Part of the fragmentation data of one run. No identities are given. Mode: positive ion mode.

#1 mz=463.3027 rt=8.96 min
<pre>
259.0128 = 999
271.0116 = 247
260.0339 = 142
445.1215 = 94
416.0416 = 61
417.0941 = 41
446.0858 = 34
419.1167 = 33
441.9911 = 27
271.9878 = 24
444.0565 = 24
427.1876 = 22
431.1895 = 20
204.9429 = 18
444.4067 = 18
261.0212 = 16
421.0841 = 16
409.1332 = 16
418.0814 = 14
253.2095 = 14
372.1051 = 14
301.1455 = 14
445.2655 = 13
422.2132 = 13
454.9885 = 13
401.3280 = 13
320.1008 = 12
447.3581 = 12
420.2313 = 12
441.4598 = 12
433.0581 = 12
404.0684 = 11
323.1147 = 11
454.4909 = 11
407.8728 = 11
363.3235 = 10
</pre>

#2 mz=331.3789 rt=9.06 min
<pre>
313.1784 = 999
295.1640 = 488
314.1870 = 162
296.1666 = 112
189.1473 = 97
277.1558 = 61
191.1954 = 59
161.1545 = 54
221.1218 = 53
267.1537 = 49
203.1525 = 46
285.2258 = 35
239.1591 = 34
253.1309 = 32
257.1163 = 27
187.1751 = 27
149.1325 = 21
249.0477 = 20
166.9951 = 20
223.1261 = 19
175.1750 = 18
201.1770 = 18
243.0830 = 17
315.1447 = 16
163.2005 = 16
119.0778 = 16
254.1614 = 16
213.0982 = 15
147.1891 = 15
159.0923 = 15
278.1533 = 15
199.2155 = 14
145.1400 = 14
133.0702 = 14
185.0777 = 13
248.0560 = 13
</pre>

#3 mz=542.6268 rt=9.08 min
<pre>
498.9962 = 999
513.0090 = 903
524.9951 = 761
524.0175 = 430
522.9976 = 361
499.9920 = 347
525.9764 = 321
513.9921 = 306
485.0461 = 199
526.9798 = 126
486.0829 = 95
514.9740 = 74
501.0179 = 72
515.9935 = 66
497.9609 = 58
272.0435 = 41
271.0742 = 39
484.1389 = 38
471.0156 = 35
495.9778 = 34
507.9551 = 34
490.9349 = 33
509.0911 = 31
457.1688 = 30
494.9858 = 30
331.1823 = 29
390.0692 = 27
497.0378 = 27
540.9194 = 25
407.1815 = 24
389.0628 = 24
441.0948 = 22
486.9406 = 20
431.0996 = 20
481.3476 = 19
506.9312 = 19
</pre>

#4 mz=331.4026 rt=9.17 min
<pre>
313.1716 = 999
295.1794 = 479
314.1757 = 171
296.1555 = 106
189.1647 = 93
191.1501 = 72
187.1662 = 70
277.1965 = 61
253.1926 = 48
161.1659 = 48
221.0773 = 45
278.2133 = 40
203.2231 = 34
285.2206 = 32
275.1128 = 32
175.1121 = 30
267.1412 = 29
201.1868 = 29
271.1353 = 28
147.0897 = 26
149.0707 = 24
223.0954 = 24
257.2060 = 24
185.0990 = 21
225.1665 = 20
239.1574 = 19
157.1267 = 19
211.1410 = 18
145.0800 = 16
235.1577 = 15
238.9238 = 15
179.1507 = 15
177.0189 = 15
205.0923 = 14
174.1479 = 14
199.1139 = 14
</pre>

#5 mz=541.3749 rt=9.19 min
<pre>
498.9804 = 999
512.9919 = 812
524.9810 = 441
523.0029 = 299
499.9879 = 297
513.9869 = 276
523.9736 = 242
506.9907 = 196
485.0732 = 146
497.0225 = 128
525.9270 = 123
514.9534 = 104
500.9331 = 76
271.0233 = 76
485.9630 = 71
497.9684 = 68
495.9591 = 62
526.9293 = 47
471.0253 = 39
487.0162 = 31
454.9673 = 28
490.9470 = 25
469.0926 = 23
509.0756 = 20
484.0444 = 20
507.9538 = 19
528.7097 = 16
469.9787 = 16
325.0002 = 16
465.0283 = 15
516.0110 = 14
466.4906 = 14
535.2410 = 13
539.2698 = 13
521.9730 = 13
494.9902 = 13
</pre>

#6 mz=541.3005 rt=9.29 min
<pre>
499.0196 = 999
512.9973 = 941
525.0033 = 909
522.9665 = 830
523.9946 = 724
513.9972 = 379
499.9863 = 225
484.9982 = 223
525.9527 = 199
496.9744 = 197
506.9499 = 96
497.9921 = 79
491.0244 = 72
271.0135 = 69
522.0250 = 65
526.9684 = 65
485.9726 = 62
514.9686 = 60
511.9700 = 58
500.9439 = 55
522.3278 = 46
463.0320 = 45
514.7748 = 44
509.0229 = 43
511.0799 = 34
469.0536 = 34
272.1214 = 32
456.9981 = 32
463.9488 = 32
409.3211 = 32
426.0808 = 32
532.7867 = 31
273.1194 = 31
495.1168 = 30
507.9451 = 28
443.0466 = 27
</pre>

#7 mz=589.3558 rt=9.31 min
<pre>
571.0419 = 999
572.0367 = 324
556.9988 = 100
573.0272 = 72
529.0695 = 63
558.0881 = 51
283.0407 = 47
561.0630 = 34
569.9888 = 30
543.7527 = 28
542.1255 = 28
483.0329 = 27
517.8975 = 26
570.3964 = 24
553.7397 = 23
546.0012 = 23
524.4849 = 23
393.1310 = 22
555.9347 = 21
539.0048 = 21
558.9019 = 21
413.0994 = 20
543.0254 = 20
243.0524 = 19
561.9608 = 19
554.1593 = 19
527.9887 = 19
579.8359 = 19
570.6125 = 18
579.0106 = 18
549.2062 = 18
513.1296 = 17
545.0947 = 17
204.0890 = 17
553.3015 = 17
514.3071 = 17
</pre>

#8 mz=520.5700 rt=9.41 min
<pre>
184.0639 = 999
502.2988 = 828
503.2925 = 181
504.2819 = 49
185.0845 = 47
</pre>

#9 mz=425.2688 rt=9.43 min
<pre>
389.2455 = 999
293.1436 = 449
211.1035 = 357
407.2827 = 318
390.2512 = 275
319.1487 = 269
305.1891 = 136
294.1506 = 120
265.0687 = 107
371.2902 = 106
251.1581 = 99
301.1008 = 94
183.1380 = 86
408.3343 = 79
275.1337 = 77
225.0600 = 74
406.1986 = 72
263.2075 = 72
372.2709 = 65
291.1840 = 60
306.1769 = 57
347.1802 = 55
289.2111 = 53
247.1616 = 52
307.2155 = 49
320.1813 = 49
229.0067 = 47
212.1809 = 47
308.2067 = 46
277.1856 = 44
299.0938 = 43
309.1600 = 41
195.1264 = 40
283.0921 = 39
207.1458 = 38
302.1545 = 36
</pre>

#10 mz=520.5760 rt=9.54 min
<pre>
502.2920 = 999
184.0512 = 808
503.2619 = 307
504.1838 = 61
185.0689 = 55
501.0354 = 54
505.0943 = 19
315.1390 = 19
482.9802 = 18
477.0844 = 16
459.0753 = 14
298.2719 = 14
458.1747 = 14
443.3001 = 13
460.2739 = 12
487.7735 = 12
504.3751 = 12
321.2407 = 11
473.0000 = 11
509.4875 = 11
488.0823 = 10
472.3346 = 10
</pre>

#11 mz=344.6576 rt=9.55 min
<pre>
300.2508 = 999
326.2850 = 401
282.2770 = 264
327.2215 = 243
313.2311 = 156
295.1223 = 123
296.2188 = 87
301.2842 = 85
283.3486 = 79
285.2029 = 73
328.2033 = 54
311.0845 = 51
235.0670 = 47
308.1235 = 47
244.8730 = 46
221.1985 = 44
309.2977 = 42
310.0583 = 39
201.1783 = 37
145.1208 = 37
267.1300 = 34
205.2406 = 33
325.2028 = 31
300.9072 = 29
307.0220 = 29
255.0846 = 28
263.0589 = 24
189.1468 = 24
252.2719 = 22
270.0842 = 22
272.1026 = 22
209.0843 = 20
203.0470 = 20
184.9598 = 19
287.1779 = 19
269.0605 = 18
</pre>

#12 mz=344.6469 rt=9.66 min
<pre>
300.2553 = 999
203.1559 = 952
244.9662 = 829
327.1877 = 796
267.1662 = 744
285.1898 = 703
225.1242 = 629
325.2574 = 421
295.1791 = 383
187.1591 = 372
243.1847 = 344
326.3445 = 342
201.1042 = 339
309.2990 = 332
313.2996 = 308
120.1508 = 307
241.1789 = 291
155.0229 = 270
303.1102 = 267
301.2293 = 264
271.2211 = 263
299.1906 = 257
147.1190 = 249
185.0486 = 206
211.1629 = 190
145.1781 = 183
308.2862 = 181
197.1164 = 176
102.1218 = 170
157.1626 = 168
161.0642 = 158
131.1045 = 156
159.1363 = 155
191.1155 = 152
239.0133 = 145
217.0157 = 144
</pre>

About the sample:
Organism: Fungi
Instrument: amaZon X
Preparation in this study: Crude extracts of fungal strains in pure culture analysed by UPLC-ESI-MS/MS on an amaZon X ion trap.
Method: UPLC-ESI-MS/MS, amaZon X
Setting: root endosphere isolate
Material: crude extract of pure fungal culture
Data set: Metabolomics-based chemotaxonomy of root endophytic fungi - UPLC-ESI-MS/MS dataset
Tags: Endophytes, Fungi
